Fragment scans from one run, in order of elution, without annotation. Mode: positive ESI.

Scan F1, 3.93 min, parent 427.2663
above 30% of base peak | 427.266
10-30% | 95.048 115.084 165.093 277.069 293.208 394.271 395.234 425.214 425.248

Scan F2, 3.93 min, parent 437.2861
above 30% of base peak | 437.283
10-30% | 191.069 367.242 435.241
below 10% | 174.140 185.120 223.130 242.108 255.121 435.096

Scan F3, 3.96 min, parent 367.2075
above 30% of base peak | 365.134
10-30% | 367.210
below 10% | 97.061 167.105 171.101 258.102 323.070 331.155 349.202 365.191

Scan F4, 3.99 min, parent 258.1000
above 30% of base peak | 105.032 163.074 239.126 258.100
10-30% | 164.077 240.128
below 10% | 106.035 160.992 179.000 197.013

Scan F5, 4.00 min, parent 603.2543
above 30% of base peak | 261.109 365.135 366.138
10-30% | 262.109
below 10% | 197.015 349.196 363.177 365.185 367.141 433.178

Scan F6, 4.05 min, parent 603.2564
above 30% of base peak | 365.135
10-30% | 261.108 366.135
below 10% | 121.098 262.117 365.194 367.139 447.210 525.016 553.827

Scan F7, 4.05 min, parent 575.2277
above 30% of base peak | 261.109 337.103
10-30% | 125.092 197.010 338.105 340.067 358.080 365.135
below 10% | 245.143 557.348

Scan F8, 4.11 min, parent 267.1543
above 30% of base peak | 267.155
10-30% | 249.144
below 10% | 99.049 194.071 205.108 207.138 226.098 233.147 251.208 265.136

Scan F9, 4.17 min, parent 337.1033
above 30% of base peak | 337.104
10-30% | 335.176 335.219
below 10% | 131.110 169.093 199.133 202.082 261.064 282.990 287.164

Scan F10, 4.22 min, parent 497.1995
above 30% of base peak | 259.092 261.108 497.196
10-30% | 115.052 117.065 260.098 262.108 331.099 495.257
below 10% | 463.296

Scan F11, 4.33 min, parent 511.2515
above 30% of base peak | 237.099 363.203 511.252
10-30% | 183.069 201.073 219.089 301.187 345.193 489.302 509.244

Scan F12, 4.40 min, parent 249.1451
above 30% of base peak | 249.144
10-30% | 247.128
below 10% | 107.087 121.068 135.041 175.109 200.071 206.986 223.059 242.093

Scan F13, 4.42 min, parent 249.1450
above 30% of base peak | 247.131 249.145
below 10% | 147.117 148.126 151.114 152.070 179.001 189.126 196.125 218.113

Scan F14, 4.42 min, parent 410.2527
above 30% of base peak | 240.157 241.162
10-30% | 153.092 235.112 239.145 249.141 281.155 357.237 393.197 395.232

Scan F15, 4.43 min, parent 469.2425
above 30% of base peak | 467.225 469.241
10-30% | 153.088 155.107 163.109 227.124 261.110 397.228 435.263
below 10% | 451.245

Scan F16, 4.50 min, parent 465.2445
above 30% of base peak | 465.240
10-30% | 105.070 119.083 147.076 148.073 297.154 315.669 367.162 447.317 463.254

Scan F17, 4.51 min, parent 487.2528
above 30% of base peak | 227.128 245.139 469.242
10-30% | 189.094 228.129 243.111 299.145 365.198 451.232 470.243

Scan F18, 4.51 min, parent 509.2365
above 30% of base peak | 509.233
10-30% | 149.094 301.190 375.217 475.266 477.303 507.251 507.297
below 10% | 273.226 343.123

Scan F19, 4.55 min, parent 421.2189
above 30% of base peak | 421.218
10-30% | 125.095 169.128 211.091 233.114 385.256 386.259 418.202 419.241
below 10% | 243.162

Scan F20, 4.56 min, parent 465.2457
above 30% of base peak | 465.244
10-30% | 149.057 193.087 205.120 227.127 234.111 263.169 415.245
below 10% | 112.995 341.110

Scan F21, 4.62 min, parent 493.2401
above 30% of base peak | 493.239
10-30% | 491.301
below 10% | 109.065 163.107 167.103 229.136 269.147 305.127 461.295 491.260

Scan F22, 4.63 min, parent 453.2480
above 30% of base peak | 227.127 453.244
10-30% | 233.084 435.311 451.231 451.261
below 10% | 107.081 137.061 245.135 399.244

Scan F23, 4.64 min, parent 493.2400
above 30% of base peak | 493.238
10-30% | 131.082 165.091 273.170 401.215 474.273 491.254 491.286
below 10% | 135.078 352.227

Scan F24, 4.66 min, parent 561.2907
above 30% of base peak | 143.104 227.123 233.080 337.110 373.189 387.203 401.217 525.268 543.279 559.324

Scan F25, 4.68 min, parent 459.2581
above 30% of base peak | 227.129 253.142 271.150 441.245
10-30% | 228.128 245.135 254.146 423.235 425.257 442.253

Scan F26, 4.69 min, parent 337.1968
above 30% of base peak | 335.218 337.197
10-30% | 299.120 335.184
below 10% | 105.031 166.022 218.084 260.178 321.168 335.655

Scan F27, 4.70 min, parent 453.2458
above 30% of base peak | 453.244
10-30% | 227.125 437.246
below 10% | 105.066 179.105 209.117 228.128 245.072 335.178 415.248

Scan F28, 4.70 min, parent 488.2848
above 30% of base peak | 227.126 245.138 453.247
10-30% | 209.115 228.128 246.140 283.150 454.250
below 10% | 145.101 247.133

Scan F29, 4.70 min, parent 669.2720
above 30% of base peak | 669.269
10-30% | 141.071 167.103 169.099 295.169 309.144 316.276 350.227 667.357
below 10% | 288.285

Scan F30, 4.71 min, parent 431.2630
above 30% of base peak | 227.126 413.250
10-30% | 91.055 171.097 187.131 228.129 243.115 243.160 245.136 414.256

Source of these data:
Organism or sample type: Homo sapiens
MS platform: maXis
Study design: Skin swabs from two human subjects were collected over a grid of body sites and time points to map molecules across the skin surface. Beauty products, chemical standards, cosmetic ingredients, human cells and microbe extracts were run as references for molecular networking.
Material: skin swab
Dataset: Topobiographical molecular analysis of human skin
